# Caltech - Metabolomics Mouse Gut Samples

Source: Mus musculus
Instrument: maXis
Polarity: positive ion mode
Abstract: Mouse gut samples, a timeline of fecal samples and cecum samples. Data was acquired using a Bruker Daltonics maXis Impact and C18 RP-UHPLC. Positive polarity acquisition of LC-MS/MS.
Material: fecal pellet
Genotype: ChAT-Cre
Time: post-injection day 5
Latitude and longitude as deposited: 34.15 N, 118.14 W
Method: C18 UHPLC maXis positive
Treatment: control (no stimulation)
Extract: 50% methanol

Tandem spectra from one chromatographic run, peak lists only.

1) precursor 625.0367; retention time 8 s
622.0289 (999), 623.0319 (192), 540.0057 (107), 477.9878 (41), 558.0174 (39), 475.9936 (23), 393.9695 (22), 455.9890 (21)

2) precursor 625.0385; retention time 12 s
622.0291 (999), 623.0320 (182), 540.0065 (115), 477.9898 (51), 558.0159 (42), 475.9932 (31), 393.9695 (29), 455.9886 (26), 413.9770 (20)

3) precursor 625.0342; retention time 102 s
622.0286 (999), 623.0317 (197), 540.0061 (117), 477.9890 (44), 558.0173 (41), 455.9871 (25), 475.9946 (24), 393.9697 (21)

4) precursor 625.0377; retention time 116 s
622.0292 (999), 623.0328 (199), 540.0067 (117), 558.0182 (41), 477.9891 (38), 475.9931 (25), 455.9875 (24), 393.9710 (22)

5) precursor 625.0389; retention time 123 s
622.0291 (999), 623.0324 (190), 540.0060 (127), 477.9903 (44), 558.0182 (43), 393.9692 (26), 455.9883 (24), 475.9939 (23)

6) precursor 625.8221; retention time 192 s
623.0325 (999), 622.0294 (438), 624.0331 (144), 540.0054 (96), 541.0101 (78), 393.9684 (39), 477.9846 (31), 351.9593 (25), 559.0170 (25), 478.9858 (23), 558.0160 (20)

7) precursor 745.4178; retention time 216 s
745.4182 (999), 286.1805 (42), 183.1100 (41), 334.1740 (39), 559.2863 (39)

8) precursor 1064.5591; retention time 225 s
734.3721 (999), 1064.5627 (683), 635.3036 (679), 522.2169 (567), 975.5151 (490), 735.3715 (387), 976.5128 (327), 470.2622 (319), 636.3044 (256), 716.3591 (244), 523.2228 (210), 371.1886 (189), 504.2087 (179), 432.1261 (179), 862.4302 (177), 736.3812 (163), 451.1842 (155), 791.3950 (149), 150.0906 (122), 863.4229 (122), 621.2922 (119), 617.2977 (111), 525.3386 (108), 258.1066 (103), 86.0977 (100), 433.1716 (97), 717.3627 (93), 267.1400 (83)

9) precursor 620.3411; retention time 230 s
540.0070 (999), 477.9898 (316), 558.0165 (302), 393.9699 (223), 475.9935 (197), 455.9849 (158), 415.9722 (147), 541.0073 (130), 413.9770 (119), 331.9514 (107), 289.9435 (70), 351.9604 (69), 269.9353 (50), 329.9560 (48), 478.9911 (47), 291.9353 (47), 333.9467 (45), 353.9554 (40), 395.9664 (39), 352.9426 (39), 457.9844 (39), 416.9604 (34), 373.9630 (32), 411.9809 (31), 311.9454 (30), 414.9631 (30), 349.9648 (28), 290.9261 (27)

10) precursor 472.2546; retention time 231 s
472.2548 (999), 271.0577 (186), 177.1123 (76), 229.1173 (64), 159.0891 (62), 144.0988 (59), 243.1317 (57), 422.1619 (56), 156.0786 (56), 188.1255 (54), 205.1503 (53)

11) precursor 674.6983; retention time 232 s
279.1319 (999), 351.2015 (362), 252.1306 (245), 226.1543 (204), 280.1375 (191), 323.2083 (187), 324.2065 (162), 485.7304 (113), 485.2303 (104), 534.7723 (100), 535.2647 (85), 159.0898 (79), 591.8192 (76), 352.2087 (62), 399.1998 (61), 470.2416 (58), 629.3278 (58), 640.8364 (58), 120.0789 (58), 126.0568 (58), 464.2734 (53), 70.0662 (52), 215.1397 (52), 195.1113 (51), 211.1441 (51), 242.1442 (49)

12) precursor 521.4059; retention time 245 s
521.4050 (999), 519.4196 (145), 518.4313 (72), 184.0717 (70), 468.3533 (46), 519.3079 (45), 444.3469 (39), 159.1129 (38), 426.3383 (36), 110.0712 (34), 424.1812 (33), 180.1041 (33)

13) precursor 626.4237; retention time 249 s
623.0320 (999), 624.0349 (284), 541.0078 (121), 626.4266 (45), 622.0287 (37), 559.0175 (32), 394.9728 (30), 542.0123 (28), 540.0087 (28), 415.9731 (23), 331.9523 (21)

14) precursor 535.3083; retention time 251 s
535.3076 (999), 142.9376 (67), 157.1011 (24), 147.1177 (22), 86.0973 (18), 532.3700 (18)

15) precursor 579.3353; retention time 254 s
579.3360 (999), 577.4427 (91), 576.4370 (89), 562.4293 (47), 577.3005 (40)

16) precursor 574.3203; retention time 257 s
485.2699 (999), 560.4448 (864), 453.2995 (849), 122.0256 (622), 448.3417 (572), 542.4284 (568), 487.2851 (386), 454.2979 (355), 355.2551 (326), 173.1315 (303), 430.3367 (289), 412.3239 (254), 486.2799 (251), 373.2653 (224), 524.4208 (213), 574.3117 (195), 525.4196 (193), 319.2400 (179), 561.4385 (153), 294.2197 (151), 394.3106 (148), 105.0005 (139), 305.1494 (139), 413.3173 (137), 455.3464 (137), 488.2861 (137)

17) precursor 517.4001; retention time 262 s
517.3986 (999), 448.3435 (339), 430.3300 (147), 112.0772 (110), 337.2566 (95), 462.2698 (95), 449.3519 (90), 209.1305 (81), 227.1420 (81), 412.3221 (74), 431.3350 (63), 213.1624 (51), 394.3295 (51), 156.0746 (48), 450.3456 (46), 470.3212 (42), 473.3123 (42), 515.2131 (41)

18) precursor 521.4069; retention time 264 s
519.4162 (999), 521.4069 (398), 448.3441 (143), 445.2265 (140), 427.2173 (115), 483.3902 (112), 501.4059 (76), 519.3215 (63), 449.3503 (60), 412.3279 (56), 430.3383 (48), 394.3087 (43), 247.1484 (40), 481.2821 (40)

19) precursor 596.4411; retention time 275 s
596.4436 (999), 142.9390 (61), 594.3288 (57), 407.2185 (52)

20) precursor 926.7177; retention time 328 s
926.7192 (999), 908.7115 (8), 909.7114 (5)

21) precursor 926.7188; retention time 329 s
926.7191 (999), 908.7068 (13), 909.7101 (6)

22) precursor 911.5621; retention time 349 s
437.1934 (999), 438.1959 (257), 439.1971 (38)

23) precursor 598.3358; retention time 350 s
162.0541 (999), 208.0580 (823), 190.0474 (766), 355.2616 (559), 356.2652 (209), 163.0574 (143), 209.0611 (103), 191.0522 (85), 245.1539 (62), 575.3205 (55), 577.3128 (52), 213.1620 (49), 595.3887 (45), 595.3198 (42), 146.0585 (40), 209.1292 (40), 357.2652 (38), 145.0976 (38), 159.1149 (37), 247.1729 (35)

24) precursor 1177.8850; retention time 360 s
357.2784 (999), 358.2816 (245), 375.2891 (162), 785.5920 (100), 339.2682 (63), 786.5952 (56), 376.2919 (42), 359.2848 (35)

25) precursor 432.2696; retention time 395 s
432.2677 (999), 397.3084 (194), 159.1150 (147), 121.0997 (101), 109.1003 (100), 147.1171 (99), 173.1337 (85), 145.0960 (79), 133.0983 (74), 429.2552 (72), 149.1290 (71), 175.1498 (70), 89.0601 (70), 119.0844 (70), 429.7656 (63), 301.2130 (62), 199.1467 (62)

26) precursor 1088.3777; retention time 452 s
644.0101 (999), 467.3474 (515), 468.3536 (242), 645.0139 (133), 469.3543 (42)

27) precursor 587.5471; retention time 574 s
587.5483 (999)

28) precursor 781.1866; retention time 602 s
781.1862 (999), 356.0724 (126), 301.0603 (98), 355.0697 (94), 357.0665 (89), 360.0348 (88), 371.0955 (83), 281.0482 (58), 73.0480 (53), 300.0583 (45), 341.0191 (43), 282.0522 (40)

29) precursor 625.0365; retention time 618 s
622.0287 (999), 623.0324 (196), 540.0064 (116), 477.9896 (46), 558.0163 (37), 393.9707 (26), 475.9939 (24), 455.9883 (21)

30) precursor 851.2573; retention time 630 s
355.0704 (999), 371.1011 (380), 356.0698 (315), 359.0273 (242), 429.0900 (236), 299.0621 (173), 223.0635 (169), 281.0526 (164), 357.0678 (149), 285.0079 (123), 341.0155 (123), 445.1218 (110), 266.9972 (101), 430.0907 (83), 360.0296 (80), 239.0963 (74), 300.0600 (66), 372.0995 (63), 361.0217 (63), 297.0834 (60), 373.0970 (57), 224.0694 (56), 431.0864 (54), 504.1143 (53), 282.0535 (53), 283.0465 (38), 415.0400 (36), 73.0444 (35)

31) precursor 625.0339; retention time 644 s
622.0291 (999), 623.0327 (186), 540.0066 (108), 477.9903 (33), 558.0170 (33), 393.9711 (26), 475.9925 (24)

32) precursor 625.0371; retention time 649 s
622.0288 (999), 623.0325 (193), 540.0069 (105), 477.9896 (40), 558.0181 (38), 475.9947 (24), 393.9716 (23)

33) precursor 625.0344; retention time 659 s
622.0289 (999), 623.0320 (192), 540.0057 (110), 477.9902 (45), 558.0172 (32), 475.9916 (24), 393.9706 (24)

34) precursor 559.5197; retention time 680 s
559.5178 (999), 557.4333 (50)

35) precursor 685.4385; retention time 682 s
685.4351 (999)

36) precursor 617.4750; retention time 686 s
559.5159 (999), 540.0081 (369), 560.5234 (360), 477.9875 (119), 475.9887 (115), 558.0123 (93), 615.5803 (82), 455.9893 (67), 561.5267 (60), 413.9768 (59), 415.9662 (42), 411.9832 (39), 393.9595 (36), 331.9535 (32)

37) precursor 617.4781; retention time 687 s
559.5199 (999), 560.5221 (402), 540.0038 (376), 558.0178 (179), 477.9883 (145), 475.9935 (92), 331.9511 (65), 561.5331 (54), 291.9454 (54), 329.9582 (49), 393.9694 (48), 455.9882 (46), 289.9417 (41), 333.9521 (40), 351.9628 (39), 373.9632 (38), 415.9750 (36), 349.9578 (35), 292.9214 (35), 245.9342 (34), 395.9647 (34)

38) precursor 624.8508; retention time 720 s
622.0296 (999), 623.0304 (153), 540.0046 (118), 477.9897 (55), 558.0198 (34), 226.9511 (27), 475.9875 (25), 455.9899 (22), 393.9712 (21)

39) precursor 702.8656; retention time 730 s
226.9505 (999), 158.9640 (272), 362.9239 (196), 90.9773 (58), 430.9110 (49), 227.9549 (45), 294.9371 (33)
